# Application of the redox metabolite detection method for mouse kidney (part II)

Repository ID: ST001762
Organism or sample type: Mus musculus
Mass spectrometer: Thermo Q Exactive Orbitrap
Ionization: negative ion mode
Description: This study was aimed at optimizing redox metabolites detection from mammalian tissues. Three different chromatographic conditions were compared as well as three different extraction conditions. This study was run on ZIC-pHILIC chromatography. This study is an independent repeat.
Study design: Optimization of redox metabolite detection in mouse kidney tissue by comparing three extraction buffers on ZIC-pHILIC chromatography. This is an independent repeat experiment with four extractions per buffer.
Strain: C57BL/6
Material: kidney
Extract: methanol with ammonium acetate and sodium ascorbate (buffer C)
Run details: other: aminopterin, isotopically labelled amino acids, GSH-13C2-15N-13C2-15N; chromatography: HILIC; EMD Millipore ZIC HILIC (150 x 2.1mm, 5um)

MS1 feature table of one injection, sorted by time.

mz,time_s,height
374.070,556,1.7e5
337.995,556,1.3e5
393.048,558,5.9e5
121.030,558,5.7e5
73.568,558,3.8e5
164.000,558,3.6e5
963.154,558,3.4e5
265.020,558,2.4e5
237.125,558,2.0e5
392.052,558,1.7e5
460.080,558,1.4e5
224.083,558,1.4e5
134.047,559,3.7e5
476.094,559,2.6e5
408.012,559,1.4e5
347.043,559,1.2e5
646.051,559,1.1e5
437.020,559,1.1e5
341.073,559,1.1e5
269.523,559,1.0e5
559.067,559,9.9e4
73.570,561,5.2e5
135.971,561,3.9e5
378.073,561,2.6e5
167.044,561,2.6e5
376.042,561,2.0e5
425.087,561,1.5e5
343.076,561,1.5e5
256.236,561,1.3e5
365.136,561,1.2e5
289.140,561,1.1e5
309.047,561,1.1e5
305.136,561,1.1e5
242.997,561,8.3e4
543.015,561,7.9e4
294.180,561,7.9e4
355.125,562,8.0e4
349.042,562,6.2e5
340.127,562,3.0e5
684.088,562,2.8e5
372.087,562,2.3e5
305.052,562,1.9e5
129.056,562,1.8e5
275.125,562,1.8e5
558.065,562,1.7e5
562.037,562,1.2e5
392.065,562,1.1e5
320.066,562,9.9e4
292.059,562,9.1e4
220.029,562,9.0e4
364.089,562,8.8e4
265.083,562,8.2e4
390.037,562,7.5e4
319.048,562,7.2e4
311.100,562,7.2e4
250.145,562,7.1e4
337.078,563,1.1e5
341.109,564,3.5e5
121.041,564,3.5e5
251.052,564,2.8e5
299.100,564,2.6e5
206.031,564,2.1e5
261.073,564,1.7e5
682.132,564,1.3e5
296.942,564,1.3e5
278.002,564,1.3e5
380.073,564,1.3e5
418.093,564,1.1e5
370.060,564,1.1e5
311.169,564,1.0e5
312.937,564,9.6e4
409.008,564,9.1e4
304.115,564,8.9e4
347.043,564,8.6e4
325.054,564,8.2e4
187.109,565,5.7e5
188.104,565,2.6e5
382.063,565,1.4e5
116.960,565,1.4e5
116.983,565,1.4e5
476.065,565,1.3e5
394.063,565,1.2e5
353.046,565,1.2e5
113.036,565,1.2e5
193.072,565,1.1e5
399.096,565,8.9e4
389.034,565,8.2e4
340.060,565,7.7e4
494.076,565,7.5e4
191.039,565,7.4e4
241.145,565,7.4e4
231.099,567,4.7e5
395.065,567,1.6e5
433.087,567,1.5e5
235.170,567,1.3e5
267.098,567,1.1e5
449.109,567,1.1e5
358.128,567,1.0e5
322.078,567,9.8e4
154.015,567,8.0e4
527.082,568,2.0e5
504.091,568,1.5e5
969.192,568,1.2e5
200.056,568,1.1e5
306.053,568,1.0e5
299.137,568,9.7e4
387.078,568,9.1e4
236.078,568,7.4e4
145.098,568,7.3e4
453.074,569,2.8e5
112.988,570,3.1e5
291.029,570,2.9e5
309.082,570,1.7e5
223.109,570,1.6e5
231.008,570,1.3e5
135.541,570,1.3e5
272.089,571,3.3e5
74.025,571,3.8e5
286.003,571,1.8e5
88.004,571,1.6e5
172.958,571,1.5e5
482.109,571,1.2e5
129.541,571,1.1e5
361.997,571,7.5e4
217.083,573,4.1e5
166.029,573,2.0e5
380.063,573,1.5e5
288.066,573,1.3e5
143.071,573,1.2e5
653.142,573,1.1e5
481.101,573,9.3e4
344.033,573,9.1e4
344.024,573,7.5e4
261.109,574,5.1e5
370.137,574,1.2e5
635.145,574,3.2e5
613.163,574,2.9e5
96.977,574,2.6e5
321.047,574,2.5e5
366.068,574,2.4e5
499.070,574,2.3e5
344.060,574,1.9e5
497.163,574,1.5e5
153.533,574,1.4e5
356.976,574,1.3e5
143.046,574,1.2e5
293.043,574,1.2e5
153.067,574,1.0e5
98.025,574,9.3e4
144.111,574,9.0e4
516.116,574,8.9e4
76.521,574,8.6e4
213.017,574,7.2e4
520.085,574,7.2e4
498.104,575,4.2e5
497.094,575,1.2e5
382.101,575,3.9e5
440.052,575,2.2e5
374.054,575,1.9e5
88.988,575,1.7e5
249.150,575,1.2e5
110.025,575,1.2e5
160.025,575,1.1e5
262.112,575,9.3e4
491.076,575,7.6e4
306.105,575,7.2e4
475.112,577,1.4e5
131.035,577,5.0e5
274.950,577,1.8e5
543.077,577,1.8e5
408.060,577,1.4e5
226.103,577,1.3e5
463.043,577,1.2e5
319.078,577,1.2e5
177.040,577,9.9e4
279.233,577,9.2e4
293.998,577,8.9e4
364.995,577,8.7e4
462.034,577,8.3e4
265.148,577,8.2e4
287.017,578,8.6e4
418.070,578,2.9e5
130.051,578,2.1e5
166.054,578,1.9e5
171.103,578,1.6e5
303.013,578,1.4e5
188.020,578,1.4e5
350.073,578,1.4e5
331.055,578,1.4e5
372.971,578,1.3e5
415.146,578,1.2e5
144.030,578,9.6e4
344.969,578,9.1e4
361.046,578,8.9e4
250.039,578,8.8e4
164.057,578,8.3e4
433.123,578,8.3e4
281.984,578,7.9e4
449.056,578,7.4e4
249.019,578,7.1e4
543.114,580,1.8e5
285.002,580,1.7e5
360.056,580,1.2e5
370.047,580,5.8e5
280.020,580,4.7e5
338.073,580,4.5e5
152.060,580,3.9e5
258.038,580,3.8e5
202.004,580,3.6e5
371.039,580,3.6e5
277.057,580,3.3e5
335.074,580,2.9e5
161.009,580,2.8e5
188.963,580,2.5e5
323.062,580,2.3e5
331.046,580,2.0e5
184.002,580,2.0e5
197.987,580,1.9e5
103.999,580,1.8e5
557.082,580,1.7e5
292.014,580,1.6e5
390.982,580,1.6e5
247.039,580,1.5e5
318.131,580,1.0e5
253.217,580,9.8e4
345.088,580,9.8e4
247.046,580,8.4e4
286.060,580,8.3e4
513.157,580,7.9e4
185.082,580,7.9e4
359.125,580,7.3e4
325.185,581,8.0e4
91.022,581,7.7e5
147.043,581,6.1e5
232.083,581,2.9e5
131.035,581,2.9e5
337.063,581,2.4e5
330.131,581,2.2e5
348.024,581,1.8e5
186.026,581,1.8e5
390.049,581,1.7e5
566.108,581,1.3e5
353.084,581,1.2e5
347.043,581,1.0e5
282.252,581,9.7e4
563.081,581,7.4e4
383.084,582,7.3e5
390.081,582,5.6e5
335.043,582,2.1e5
381.050,582,1.0e5
268.050,583,3.3e5
361.102,583,3.2e5
279.537,583,2.3e5
308.118,583,2.3e5
292.068,583,1.5e5
318.023,583,1.2e5
561.112,583,1.0e5
405.066,583,9.9e4
399.059,583,9.6e4
251.004,583,9.5e4
304.115,583,8.4e4
419.108,583,8.2e4
290.052,583,7.9e4
536.186,583,7.1e4
245.971,584,2.0e5
435.078,584,5.3e5
146.041,584,4.8e5
260.089,584,4.3e5
294.994,584,3.8e5
522.171,584,2.8e5
264.109,584,2.6e5
326.042,584,2.4e5
247.094,584,1.8e5
183.971,584,1.8e5
215.046,584,1.7e5
145.998,584,1.6e5
468.130,584,1.5e5
335.003,584,1.4e5
100.040,584,1.2e5
103.040,584,1.1e5
138.020,584,1.1e5
294.051,584,9.8e4
499.142,584,9.6e4
392.052,584,8.0e4
384.088,584,7.7e4
224.024,585,2.3e5
423.030,586,7.6e5
329.112,586,7.4e5
236.031,586,5.6e5
320.063,586,5.1e5
380.048,586,4.9e5
127.999,586,4.5e5
301.066,586,4.2e5
451.087,586,3.7e5
115.040,586,3.1e5
344.076,586,2.3e5
353.060,586,2.3e5
276.072,586,2.0e5
146.036,586,1.7e5
123.902,586,1.7e5
290.034,586,1.6e5
140.012,586,1.5e5
267.072,586,1.5e5
191.010,586,1.5e5
308.063,586,1.5e5
313.004,586,1.4e5
301.966,586,1.3e5
440.154,586,1.3e5
627.125,586,1.2e5
324.058,586,1.2e5
241.217,586,1.2e5
261.073,586,1.1e5
234.026,586,9.6e4
275.041,586,9.4e4
301.053,586,8.4e4
240.045,586,7.9e4
546.157,586,7.2e4
161.046,587,5.6e5
134.034,587,3.9e5
369.068,587,3.5e5
218.067,587,2.8e5
612.174,587,2.2e5
406.076,587,1.9e5
318.060,587,1.9e5
194.013,587,1.4e5
110.025,587,1.2e5
154.062,587,1.2e5
498.044,587,1.2e5
98.025,587,9.8e4
319.031,587,9.4e4
321.057,587,8.7e4
566.151,587,8.6e4
270.006,587,8.3e4
351.094,588,8.8e4
337.042,589,5.8e5
214.039,589,3.1e5
167.035,589,1.9e5
143.072,589,1.1e5
580.048,589,1.1e5
205.160,589,1.1e5
186.041,589,1.1e5
242.079,589,9.0e4
335.043,589,8.9e4
278.529,590,6.7e5
114.020,590,3.8e5
320.988,590,2.2e5
347.086,590,1.7e5
226.049,590,1.2e5
116.960,590,1.2e5
251.079,590,1.2e5
202.036,590,1.2e5
297.047,590,1.1e5
279.030,590,1.1e5
269.089,591,2.1e5
569.130,591,9.6e4
116.047,592,7.7e5
152.012,592,6.1e5
76.970,592,5.9e5
315.096,592,5.4e5
300.049,592,5.3e5
287.050,592,3.8e5
156.030,592,3.4e5
154.028,592,3.3e5
137.041,592,3.2e5
343.092,592,2.8e5
293.176,592,2.7e5
299.113,592,2.1e5
168.043,592,2.0e5
142.051,592,1.7e5
283.105,592,1.5e5
355.052,592,1.5e5
157.087,592,1.4e5
398.058,592,1.4e5
187.988,592,1.4e5
148.044,592,1.1e5
589.143,592,9.3e4
200.069,592,8.7e4
160.062,593,6.7e5
354.073,593,6.3e5
205.961,593,6.1e5
174.088,593,4.1e5
207.956,593,2.8e5
250.093,593,2.5e5
133.027,593,2.1e5
95.962,593,1.9e5
280.036,593,1.8e5
337.079,593,1.7e5
248.518,593,1.5e5
388.033,593,9.6e4
284.039,593,9.2e4
184.038,593,9.2e4
427.126,593,8.8e4
374.086,595,3.1e5
326.026,595,2.7e5
397.130,595,2.4e5
346.040,595,1.4e5
487.111,595,1.3e5
116.983,595,1.2e5
248.984,595,1.2e5
133.087,595,1.1e5
